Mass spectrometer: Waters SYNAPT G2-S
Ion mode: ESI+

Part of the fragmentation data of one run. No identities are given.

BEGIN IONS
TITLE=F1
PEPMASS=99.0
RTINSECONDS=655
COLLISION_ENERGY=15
62.0 100
END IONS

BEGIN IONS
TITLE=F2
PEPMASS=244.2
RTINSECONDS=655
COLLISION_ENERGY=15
50.1 16
50.3 24
51.2 39
58.3 46
61.9 22
63.2 22
66.3 38
74.0 28
76.5 20
87.0 66
103.3 18
111.9 15
123.5 18
125.8 53
131.2 17
131.9 100
165.1 25
182.4 43
193.3 19
207.5 26
232.1 38
241.0 21
END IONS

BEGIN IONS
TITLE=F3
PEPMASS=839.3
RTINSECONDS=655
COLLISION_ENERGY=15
71.3 2
136.1 3
148.5 4
177.4 10
201.1 2
216.1 2
242.1 2
288.7 9
308.1 11
510.9 2
585.6 4
600.3 2
690.9 3
712.4 6
719.4 3
726.1 3
744.4 3
751.1 5
753.8 3
799.2 3
835.5 6
839.3 100
END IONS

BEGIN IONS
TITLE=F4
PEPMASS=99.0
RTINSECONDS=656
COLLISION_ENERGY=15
73.5 100
END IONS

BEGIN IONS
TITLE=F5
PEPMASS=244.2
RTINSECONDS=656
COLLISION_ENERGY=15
62.1 75
76.2 65
95.1 100
117.1 38
142.1 73
158.1 45
196.1 33
198.1 65
205.1 36
208.4 25
226.2 56
230.2 51
231.1 29
END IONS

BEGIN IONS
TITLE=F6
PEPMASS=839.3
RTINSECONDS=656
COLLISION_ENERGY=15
152.0 4
207.9 4
231.1 3
283.3 5
284.1 3
326.2 2
328.3 20
338.8 15
438.3 3
468.3 3
582.3 9
597.1 7
677.3 5
703.6 3
716.0 4
742.1 3
748.9 3
750.0 3
782.3 4
790.8 8
839.3 100
839.7 5
END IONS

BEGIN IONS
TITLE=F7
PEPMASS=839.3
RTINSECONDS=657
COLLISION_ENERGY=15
56.4 17
57.3 12
57.6 9
62.6 6
70.3 6
118.7 9
132.3 6
169.1 6
179.3 7
249.8 10
373.9 16
466.2 10
509.0 8
741.9 6
757.5 7
766.8 7
786.2 39
820.5 22
821.7 6
822.6 7
825.2 7
839.3 100
END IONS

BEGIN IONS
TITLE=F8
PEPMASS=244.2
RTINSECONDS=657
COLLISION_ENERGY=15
63.1 6
90.1 8
90.2 4
91.1 7
95.1 7
99.1 18
117.1 7
129.1 4
145.1 6
153.7 15
183.3 100
183.4 7
184.1 4
187.1 5
187.1 7
225.9 9
227.2 7
227.3 5
242.1 5
END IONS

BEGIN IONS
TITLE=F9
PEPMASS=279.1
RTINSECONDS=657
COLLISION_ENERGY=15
95.0 7
123.0 7
131.1 4
133.0 6
153.1 4
154.1 7
164.9 4
171.0 25
173.1 17
173.1 7
173.4 4
183.0 6
183.2 4
201.0 100
202.1 9
206.4 6
225.0 4
242.2 5
247.5 9
261.3 4
267.1 5
279.1 63
END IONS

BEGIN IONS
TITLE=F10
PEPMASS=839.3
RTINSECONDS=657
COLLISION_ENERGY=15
84.1 3
150.7 4
162.0 3
200.1 2
372.2 3
425.2 5
555.7 6
595.4 4
673.9 4
687.3 3
693.7 2
694.4 3
706.4 3
737.3 2
765.5 5
768.5 3
805.9 4
814.1 2
817.9 14
834.7 5
839.2 3
839.3 100
END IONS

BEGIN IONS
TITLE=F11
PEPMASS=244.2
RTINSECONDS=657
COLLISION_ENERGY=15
127.1 15
131.1 15
132.1 19
135.0 9
147.0 17
153.5 17
161.9 18
173.1 26
186.1 25
187.1 36
188.0 19
189.7 17
226.1 24
226.2 21
227.2 12
227.2 35
236.9 100
237.1 13
END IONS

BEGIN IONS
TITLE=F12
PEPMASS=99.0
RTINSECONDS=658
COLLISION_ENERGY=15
73.2 100
END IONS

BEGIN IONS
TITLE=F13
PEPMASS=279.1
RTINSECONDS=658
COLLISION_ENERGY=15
77.0 3
95.0 5
115.1 5
128.1 22
130.1 3
133.0 9
136.8 7
153.1 3
154.1 4
170.0 3
171.0 8
173.1 12
201.1 100
202.1 19
203.0 5
224.1 4
225.1 3
239.8 4
240.1 4
241.1 9
269.7 5
279.1 45
END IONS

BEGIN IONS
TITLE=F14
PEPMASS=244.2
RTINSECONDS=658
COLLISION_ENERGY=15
51.1 26
52.5 28
53.7 33
55.8 20
55.9 23
57.1 100
67.3 22
72.8 35
75.6 19
76.4 17
77.4 33
78.6 34
82.2 20
91.5 21
92.9 57
110.1 19
123.6 31
151.2 53
164.9 26
184.7 31
217.1 25
226.2 33
END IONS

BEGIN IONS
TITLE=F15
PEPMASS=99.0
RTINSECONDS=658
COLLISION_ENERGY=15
91.9 100
END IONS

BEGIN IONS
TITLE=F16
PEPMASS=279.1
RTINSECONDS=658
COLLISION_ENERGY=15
55.5 6
77.2 3
79.1 5
96.0 5
128.1 4
133.0 4
141.8 4
147.1 18
156.1 5
172.0 5
173.1 32
174.1 3
183.0 9
201.0 100
202.1 18
207.3 7
211.9 5
226.0 5
250.8 5
279.0 7
279.1 70
279.3 6
END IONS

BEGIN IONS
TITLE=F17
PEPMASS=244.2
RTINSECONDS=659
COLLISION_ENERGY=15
51.2 20
51.5 42
53.7 38
55.8 16
84.9 40
87.6 21
108.0 24
111.5 100
166.2 24
168.1 16
188.6 17
189.0 17
192.0 30
200.1 47
212.1 22
226.2 42
227.2 58
232.7 55
END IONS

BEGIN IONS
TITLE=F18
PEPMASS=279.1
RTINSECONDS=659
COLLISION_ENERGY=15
71.9 8
129.1 7
130.1 9
149.1 8
167.1 11
171.0 15
173.1 20
173.1 6
195.1 9
197.1 7
199.9 16
201.0 23
201.1 100
202.1 23
203.1 15
204.7 8
219.1 7
235.0 8
242.3 7
246.1 8
247.1 8
279.1 100
END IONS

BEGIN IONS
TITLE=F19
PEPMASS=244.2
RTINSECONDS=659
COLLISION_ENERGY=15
50.9 27
52.8 42
53.6 25
54.9 25
55.4 49
59.0 93
62.5 28
65.0 27
68.7 46
70.1 29
73.8 37
85.0 66
91.8 78
105.9 23
110.2 33
111.2 100
111.6 27
123.3 73
168.9 49
227.6 48
228.2 42
235.8 32
END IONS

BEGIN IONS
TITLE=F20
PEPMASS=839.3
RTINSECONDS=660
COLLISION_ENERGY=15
72.3 17
294.6 4
345.1 3
366.1 3
483.2 4
599.1 11
601.8 3
620.4 5
679.0 10
681.9 3
698.1 3
723.6 3
751.3 4
778.1 6
783.7 5
784.4 4
788.2 5
792.9 4
805.0 5
825.4 11
837.5 3
839.3 100
END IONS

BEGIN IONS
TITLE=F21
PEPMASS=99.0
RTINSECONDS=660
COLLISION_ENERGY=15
76.9 100
END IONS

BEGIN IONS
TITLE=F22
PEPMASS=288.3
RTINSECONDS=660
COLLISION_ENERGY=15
88.3 21
106.1 27
121.9 29
135.0 55
147.9 20
156.9 23
173.1 63
177.6 70
185.7 25
193.1 35
199.1 39
210.1 26
216.0 50
217.0 51
225.6 25
226.2 20
227.2 63
227.2 37
227.8 21
228.2 23
247.1 26
261.2 100
END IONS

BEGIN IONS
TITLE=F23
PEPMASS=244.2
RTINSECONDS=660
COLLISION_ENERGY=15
73.8 100
81.1 14
91.1 4
93.1 13
95.1 3
105.1 6
125.1 4
133.1 6
172.1 9
172.8 9
184.1 5
190.0 5
207.0 7
214.1 8
215.2 4
217.1 4
226.2 14
227.2 6
230.1 4
END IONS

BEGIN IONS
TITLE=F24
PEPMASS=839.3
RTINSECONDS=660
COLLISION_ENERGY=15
79.1 4
115.1 3
134.0 3
205.1 3
214.1 3
227.2 3
244.1 2
359.8 7
476.8 3
520.3 7
577.7 3
656.4 3
663.9 3
699.7 5
719.4 5
767.9 4
775.8 7
779.2 5
793.1 3
799.5 3
815.7 3
839.3 100
END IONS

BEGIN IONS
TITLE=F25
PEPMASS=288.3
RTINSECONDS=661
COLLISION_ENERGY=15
66.2 100
66.2 3
106.1 12
115.8 4
128.0 2
135.0 3
144.1 3
167.0 4
191.1 2
204.1 2
209.0 4
215.1 4
227.2 4
227.2 4
231.8 4
247.1 4
249.9 3
270.2 4
END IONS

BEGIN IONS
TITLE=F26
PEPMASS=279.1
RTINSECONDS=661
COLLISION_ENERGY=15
76.4 8
107.1 11
115.1 7
120.1 7
121.2 4
130.1 9
156.1 5
159.0 4
159.1 5
165.1 9
173.1 32
173.4 4
174.1 10
183.0 8
188.2 7
195.1 6
199.0 10
201.0 100
202.1 16
204.6 13
263.6 27
279.1 74
END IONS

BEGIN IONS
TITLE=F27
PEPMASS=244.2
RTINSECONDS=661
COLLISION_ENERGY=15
50.4 18
62.0 24
62.4 48
63.4 24
64.5 19
65.3 64
79.3 22
82.0 43
88.3 21
89.8 75
90.1 31
95.2 17
113.4 100
115.3 53
131.1 22
146.4 67
160.2 31
166.5 30
169.7 22
197.8 26
217.8 36
235.0 28
END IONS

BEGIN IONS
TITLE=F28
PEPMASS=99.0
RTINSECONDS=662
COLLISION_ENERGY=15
52.9 60
57.9 100
64.6 61
73.4 78
95.5 73
END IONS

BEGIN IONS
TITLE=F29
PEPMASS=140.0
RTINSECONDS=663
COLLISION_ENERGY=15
66.0 100
98.0 53
99.0 94
101.0 75
128.1 84
134.0 69
END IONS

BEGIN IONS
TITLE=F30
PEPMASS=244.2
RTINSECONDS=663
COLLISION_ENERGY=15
91.1 41
107.1 65
109.1 23
124.1 30
133.0 24
146.4 17
147.1 32
150.1 42
154.1 26
157.0 22
163.3 39
169.1 58
169.1 33
190.1 21
192.2 15
194.1 16
225.0 23
226.2 41
227.2 100
227.7 27
END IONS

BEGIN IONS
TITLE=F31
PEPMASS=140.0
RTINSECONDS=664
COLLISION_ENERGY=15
99.0 100
101.1 38
140.0 70
END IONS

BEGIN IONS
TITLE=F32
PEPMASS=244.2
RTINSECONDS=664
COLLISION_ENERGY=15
51.1 55
51.9 100
52.5 53
54.9 32
57.8 40
65.6 29
69.4 21
76.4 35
84.1 18
97.1 27
105.6 34
119.2 17
123.8 48
130.2 21
137.4 22
140.8 47
174.5 18
191.6 21
192.7 24
200.3 23
226.2 19
227.2 28
END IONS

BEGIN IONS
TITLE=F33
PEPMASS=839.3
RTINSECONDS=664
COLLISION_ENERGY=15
66.5 6
97.1 4
242.2 4
271.0 6
288.7 24
299.7 5
333.8 6
338.0 6
353.7 4
370.4 5
503.4 3
625.0 5
629.5 7
653.4 3
704.1 4
709.1 3
760.9 6
807.9 3
812.8 4
822.0 3
831.7 7
839.3 100
END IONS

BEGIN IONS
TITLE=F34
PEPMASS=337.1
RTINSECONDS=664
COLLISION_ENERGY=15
65.0 7
127.6 4
156.6 10
163.0 10
175.8 99
181.1 6
184.0 4
197.1 15
213.0 4
227.1 6
239.8 6
256.9 5
284.1 4
285.8 6
292.5 4
311.2 7
327.6 100
327.6 4
336.8 4
337.1 24
337.2 6
337.2 6
END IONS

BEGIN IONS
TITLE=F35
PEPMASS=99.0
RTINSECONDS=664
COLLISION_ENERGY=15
91.8 100
END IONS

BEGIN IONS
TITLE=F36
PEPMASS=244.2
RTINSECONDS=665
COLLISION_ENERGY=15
65.9 28
67.1 46
102.0 36
115.1 38
133.1 68
162.9 76
187.2 50
217.1 48
219.1 54
226.2 51
226.2 100
227.2 46
228.2 36
244.2 38
END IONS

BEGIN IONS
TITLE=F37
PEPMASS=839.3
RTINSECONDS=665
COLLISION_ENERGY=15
89.1 3
151.1 4
227.2 3
227.2 3
282.1 4
376.1 6
518.8 10
521.1 3
527.0 3
544.2 3
608.4 3
643.8 4
655.4 5
707.4 3
720.4 6
737.9 4
754.9 5
775.0 4
820.5 3
839.3 4
839.3 100
839.5 6
END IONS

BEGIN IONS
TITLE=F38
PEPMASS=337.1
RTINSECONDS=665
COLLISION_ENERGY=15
109.1 22
117.1 21
164.9 20
165.1 100
184.0 15
184.0 22
192.0 24
197.9 24
209.9 18
210.1 16
214.1 16
216.3 15
222.1 27
235.8 26
260.2 36
264.1 24
274.9 30
295.1 15
321.7 22
324.2 21
337.1 80
337.2 64
END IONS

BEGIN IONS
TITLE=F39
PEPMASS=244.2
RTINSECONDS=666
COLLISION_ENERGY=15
51.0 37
52.2 20
53.5 12
66.8 13
74.9 13
89.2 20
110.4 24
124.3 20
127.8 100
128.9 21
160.0 15
162.1 21
165.1 22
169.8 12
174.1 15
185.4 19
201.0 12
208.2 14
223.2 13
229.6 12
238.7 16
244.4 15
END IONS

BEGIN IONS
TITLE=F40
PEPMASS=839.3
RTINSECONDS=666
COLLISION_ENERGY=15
129.1 7
144.4 4
189.0 6
196.1 5
199.1 8
218.7 6
268.1 4
277.1 6
330.5 9
661.9 5
675.4 4
676.1 5
698.4 5
702.5 18
733.3 6
746.9 4
776.3 6
792.0 8
825.0 6
828.9 6
839.3 15
839.3 100
END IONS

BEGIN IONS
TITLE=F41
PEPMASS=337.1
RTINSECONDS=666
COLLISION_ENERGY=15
67.1 70
95.1 19
95.1 55
99.0 35
105.1 23
123.0 19
129.1 20
150.0 24
153.9 34
155.0 22
155.1 47
163.1 64
177.1 22
211.1 34
245.1 27
250.9 26
254.8 25
280.2 19
295.2 22
337.1 19
337.1 28
337.2 100
END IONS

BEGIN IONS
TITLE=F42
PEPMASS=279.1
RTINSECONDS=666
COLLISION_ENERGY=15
73.0 4
77.0 5
95.0 5
129.1 5
136.0 4
143.1 5
152.1 4
167.4 4
171.0 13
173.1 5
174.7 8
175.1 4
183.0 5
183.0 8
189.1 4
201.0 100
202.1 11
205.1 3
217.2 7
219.1 5
235.1 8
279.1 52
END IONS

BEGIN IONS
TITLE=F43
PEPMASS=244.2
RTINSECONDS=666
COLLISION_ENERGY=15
55.1 5
95.1 6
98.1 18
105.1 5
109.1 22
148.1 6
156.9 13
161.0 11
168.2 6
197.5 6
226.2 13
227.2 6
227.2 5
230.5 8
231.2 100
232.9 12
233.2 5
END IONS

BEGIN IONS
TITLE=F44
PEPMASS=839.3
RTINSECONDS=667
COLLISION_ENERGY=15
120.1 2
142.1 2
152.1 3
195.5 4
244.1 3
259.1 3
261.1 3
303.1 3
304.1 4
328.2 3
346.8 17
378.7 3
455.8 8
602.3 2
623.4 5
645.3 3
648.7 2
677.7 3
682.4 2
787.6 3
794.4 3
839.3 100
END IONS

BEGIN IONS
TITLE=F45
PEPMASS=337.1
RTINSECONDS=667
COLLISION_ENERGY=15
81.1 14
120.9 11
121.1 19
122.0 24
153.1 13
165.1 12
171.1 37
179.1 82
192.0 17
226.1 11
235.1 22
284.3 17
296.2 22
297.2 13
329.6 12
337.1 44
337.1 100
END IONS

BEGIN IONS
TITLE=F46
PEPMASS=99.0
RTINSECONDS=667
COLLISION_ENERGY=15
75.0 100
END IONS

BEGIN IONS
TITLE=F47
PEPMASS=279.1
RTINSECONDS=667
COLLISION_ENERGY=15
95.0 9
129.1 8
133.0 3
153.0 9
164.9 2
167.1 8
171.0 14
172.0 5
173.1 22
183.0 3
183.0 5
183.4 4
194.7 12
200.3 3
201.0 100
201.3 4
202.1 10
225.2 3
226.2 4
233.1 4
243.1 4
279.1 80
END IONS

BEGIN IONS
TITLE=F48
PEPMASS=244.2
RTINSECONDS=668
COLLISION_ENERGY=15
52.1 100
62.8 23
64.6 17
67.0 15
69.2 28
75.6 49
80.6 50
82.4 18
95.1 22
98.4 32
128.6 28
130.5 24
139.1 77
157.1 16
162.0 14
169.1 19
177.7 25
177.9 18
190.5 17
201.0 15
207.3 17
227.2 22
END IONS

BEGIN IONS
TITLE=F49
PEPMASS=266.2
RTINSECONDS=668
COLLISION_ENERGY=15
65.0 10
113.9 14
127.0 23
127.9 100
139.1 19
147.1 17
163.4 10
165.1 22
179.1 11
181.1 12
184.0 21
184.9 18
185.0 10
192.1 13
197.5 12
202.0 19
209.0 17
213.0 31
225.0 29
227.1 10
241.1 16
243.2 14
END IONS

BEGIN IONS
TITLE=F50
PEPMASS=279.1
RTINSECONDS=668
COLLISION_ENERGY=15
85.9 6
89.0 4
94.1 4
121.1 5
130.1 50
133.0 7
145.5 5
171.0 16
173.1 10
183.0 7
183.0 11
184.0 6
199.0 6
201.0 100
202.1 7
203.1 5
207.7 4
219.1 5
219.1 11
220.1 4
279.1 6
279.1 38
END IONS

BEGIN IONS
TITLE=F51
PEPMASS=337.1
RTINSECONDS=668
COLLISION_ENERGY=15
127.0 10
160.8 7
165.0 17
172.1 17
173.9 13
181.2 8
186.1 100
191.2 7
201.1 15
219.8 13
245.0 8
264.1 7
302.1 15
327.1 18
337.1 7
END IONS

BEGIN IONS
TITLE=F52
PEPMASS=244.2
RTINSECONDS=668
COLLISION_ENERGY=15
67.1 25
77.9 12
81.1 13
81.1 21
85.0 14
86.5 12
91.1 54
95.1 35
117.0 21
207.9 12
213.1 26
226.2 100
227.1 48
227.2 17
227.2 45
END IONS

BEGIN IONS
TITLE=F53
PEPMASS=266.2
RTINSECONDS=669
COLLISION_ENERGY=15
111.1 24
115.1 27
125.0 28
137.0 32
139.9 24
141.0 58
145.1 26
149.9 23
152.1 100
156.9 38
165.1 32
184.0 62
185.9 32
198.0 54
206.0 21
209.1 23
210.1 47
213.0 38
225.0 28
226.0 38
233.6 26
254.0 43
END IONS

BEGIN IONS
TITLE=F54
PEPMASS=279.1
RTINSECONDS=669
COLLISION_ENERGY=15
91.1 5
95.0 4
129.1 4
145.3 8
147.0 4
147.2 3
156.9 5
171.0 5
173.0 4
173.1 4
183.0 4
184.1 4
187.8 3
201.0 100
201.4 4
202.1 28
204.7 13
210.1 5
224.1 4
250.5 6
252.1 5
279.1 30
END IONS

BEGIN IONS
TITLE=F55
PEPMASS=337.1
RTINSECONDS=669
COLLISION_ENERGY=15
83.1 100
93.1 21
95.1 21
97.1 22
98.1 24
111.0 20
145.5 35
173.1 23
185.0 21
185.1 35
234.1 24
239.1 32
264.1 29
264.1 39
264.8 19
292.1 36
295.2 18
297.2 31
321.2 37
337.1 18
337.2 63
337.3 23
END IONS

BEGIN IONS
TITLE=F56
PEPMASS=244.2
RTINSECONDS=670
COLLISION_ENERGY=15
55.1 20
62.8 23
66.7 62
71.7 10
72.7 13
76.0 100
80.1 12
80.9 18
81.2 18
84.3 11
87.6 44
131.3 18
137.9 21
138.5 12
141.8 27
172.3 13
187.1 21
204.7 18
208.8 27
222.2 20
226.2 18
227.2 27
END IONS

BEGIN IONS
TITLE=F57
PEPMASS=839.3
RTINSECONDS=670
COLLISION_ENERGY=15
84.1 3
86.7 10
180.6 18
227.2 5
228.2 5
240.1 6
291.7 3
321.2 3
327.3 3
425.8 3
530.7 3
575.9 4
601.9 4
667.7 3
693.4 5
718.6 5
748.1 4
768.3 5
802.7 34
813.9 4
839.2 6
839.3 100
END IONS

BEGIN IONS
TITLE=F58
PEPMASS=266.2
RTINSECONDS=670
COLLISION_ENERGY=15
68.2 27
146.1 22
154.0 25
155.2 15
156.1 100
165.1 25
184.0 20
184.9 21
195.1 19
198.0 28
199.1 19
213.0 20
213.0 37
214.0 42
224.0 17
225.0 27
237.1 29
241.1 26
241.1 61
248.1 20
249.1 15
254.0 17
END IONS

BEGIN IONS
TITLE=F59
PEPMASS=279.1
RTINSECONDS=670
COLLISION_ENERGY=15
77.0 6
91.1 6
115.1 5
128.6 6
141.9 4
145.0 6
154.1 5
157.3 7
165.1 8
170.1 5
171.0 4
171.0 7
173.1 9
179.9 5
201.0 100
202.1 8
204.9 8
205.8 6
214.8 8
242.8 5
279.1 31
279.1 63
END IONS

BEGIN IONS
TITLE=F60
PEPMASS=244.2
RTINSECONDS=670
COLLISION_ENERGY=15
79.1 41
98.3 26
119.1 95
123.1 22
124.9 23
125.9 30
129.1 36
162.0 32
174.1 44
188.5 76
202.1 53
208.5 44
215.1 29
226.2 45
226.3 21
227.2 100
227.2 73
244.1 26
END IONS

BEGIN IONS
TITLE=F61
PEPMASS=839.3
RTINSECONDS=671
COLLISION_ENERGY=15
145.1 2
201.1 2
227.2 2
303.9 2
415.3 3
524.5 2
548.0 3
551.1 1
551.4 7
556.4 1
557.4 2
616.2 3
631.0 3
661.2 2
679.3 1
681.1 3
727.2 2
759.4 1
763.4 1
795.6 5
839.3 100
839.6 2
END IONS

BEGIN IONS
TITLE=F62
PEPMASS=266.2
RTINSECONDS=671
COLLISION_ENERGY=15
79.1 44
92.1 46
116.0 58
149.1 26
164.5 26
165.1 43
184.0 55
184.9 30
185.2 23
193.1 48
197.0 63
208.7 46
210.1 89
213.0 100
222.4 28
223.5 57
225.0 67
225.1 29
238.1 40
240.1 30
241.1 57
253.1 40
END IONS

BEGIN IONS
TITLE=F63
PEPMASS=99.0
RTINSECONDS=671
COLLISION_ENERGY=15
99.1 100
END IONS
